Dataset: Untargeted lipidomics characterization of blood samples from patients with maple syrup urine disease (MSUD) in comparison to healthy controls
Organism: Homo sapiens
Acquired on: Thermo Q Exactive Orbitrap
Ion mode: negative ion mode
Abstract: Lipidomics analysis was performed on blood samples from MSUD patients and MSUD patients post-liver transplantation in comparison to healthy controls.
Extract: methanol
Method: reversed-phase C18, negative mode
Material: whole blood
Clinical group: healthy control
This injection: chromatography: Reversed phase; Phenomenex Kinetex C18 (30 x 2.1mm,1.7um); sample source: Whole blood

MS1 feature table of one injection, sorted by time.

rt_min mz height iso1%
4.18 495.3040 3.5e4 -
4.18 706.6358 2.3e4 -
4.18 269.1394 1.8e4 -
4.18 793.5357 1.7e4 -
4.19 210.9494 3.7e4 -
4.19 729.6265 2.3e4 -
4.19 651.5214 1.8e4 -
4.19 300.1526 1.8e4 -
4.19 231.1236 1.7e4 -
4.19 613.5604 8.4e4 -
4.19 586.5321 5.2e4 -
4.19 211.9462 4.4e4 -
4.19 512.3617 2.1e4 -
4.19 143.8673 1.9e4 -
4.19 523.3778 1.8e4 -
4.19 233.1030 1.8e4 -
4.19 793.5827 1.5e4 -
4.20 623.3445 1.7e4 -
4.21 678.5532 1.9e4 -
4.22 203.9995 2.0e4 -
4.23 714.5086 2.1e4 -
4.23 239.1587 1.9e4 -
4.23 223.0821 1.8e4 -
4.23 240.9690 1.8e4 -
4.23 237.9503 1.8e4 -
4.23 722.5137 1.6e4 -
4.24 299.1868 2.3e4 -
4.24 539.3265 1.9e4 -
4.24 571.3496 1.7e4 -
4.25 411.0944 3.2e4 -
4.25 695.4139 2.8e4 -
4.25 370.1309 2.3e4 -
4.25 397.2448 1.9e4 -
4.25 651.5212 1.9e4 -
4.25 253.1447 1.8e4 -
4.25 426.1870 1.6e4 -
4.26 509.3621 1.3e5 44
4.26 536.3814 4.2e4 -
4.26 193.8534 2.5e4 -
4.26 357.1558 1.8e4 -
4.26 275.1140 1.8e4 -
4.26 343.1761 1.5e4 -
4.27 209.9486 2.7e5 -
4.28 704.5688 2.4e4 -
4.28 167.0704 2.0e4 -
4.28 315.2543 1.8e4 -
4.28 341.2233 1.7e4 -
4.28 271.1918 1.5e4 -
4.28 214.1526 1.5e4 -
4.29 519.3903 3.1e4 -
4.29 523.3778 1.7e4 -
4.29 399.1173 2.2e4 -
4.29 299.0991 2.0e4 -
4.29 475.3828 2.0e4 -
4.29 303.1450 2.0e4 -
4.29 191.9831 1.8e4 -
4.30 511.3586 5.6e4 -
4.30 709.4294 2.3e4 -
4.30 358.0632 1.8e4 -
4.30 238.0741 1.6e4 -
4.31 534.3546 2.1e4 -
4.31 795.5518 2.0e4 -
4.31 215.1648 1.9e4 -
4.31 290.9691 1.9e4 -
4.31 277.1447 1.5e4 -
4.31 731.0135 2.3e4 -
4.31 387.2030 2.3e4 -
4.31 283.2807 2.2e4 -
4.31 633.0360 2.2e4 -
4.31 165.0184 2.0e4 -
4.31 179.0738 1.9e4 -
4.31 614.3586 1.8e4 -
4.31 225.0251 1.7e4 -
4.31 435.2026 1.7e4 -
4.31 341.1460 1.6e4 -
4.31 231.1236 1.5e4 -
4.32 240.9691 1.6e4 -
4.32 172.1415 1.6e4 -
4.33 483.1521 2.3e4 -
4.33 595.3766 2.0e4 -
4.33 239.2016 1.7e4 -
4.33 255.2150 1.6e4 -
4.33 300.1528 1.7e4 -
4.33 275.1503 1.7e4 -
4.34 282.1714 1.7e4 -
4.34 421.2263 1.9e4 -
4.34 283.1554 1.7e4 -
4.34 315.2543 1.6e4 -
4.35 551.0330 4.2e4 -
4.35 426.1363 2.7e4 -
4.35 381.2467 2.0e4 -
4.35 271.1918 1.8e4 -
4.35 841.5795 1.6e4 -
4.36 500.9779 3.3e4 -
4.36 219.0870 2.6e4 -
4.36 310.1778 1.9e4 -
4.36 299.1869 1.8e4 -
4.36 623.3448 1.7e4 -
4.37 674.2197 3.3e4 -
4.37 299.1139 1.7e4 -
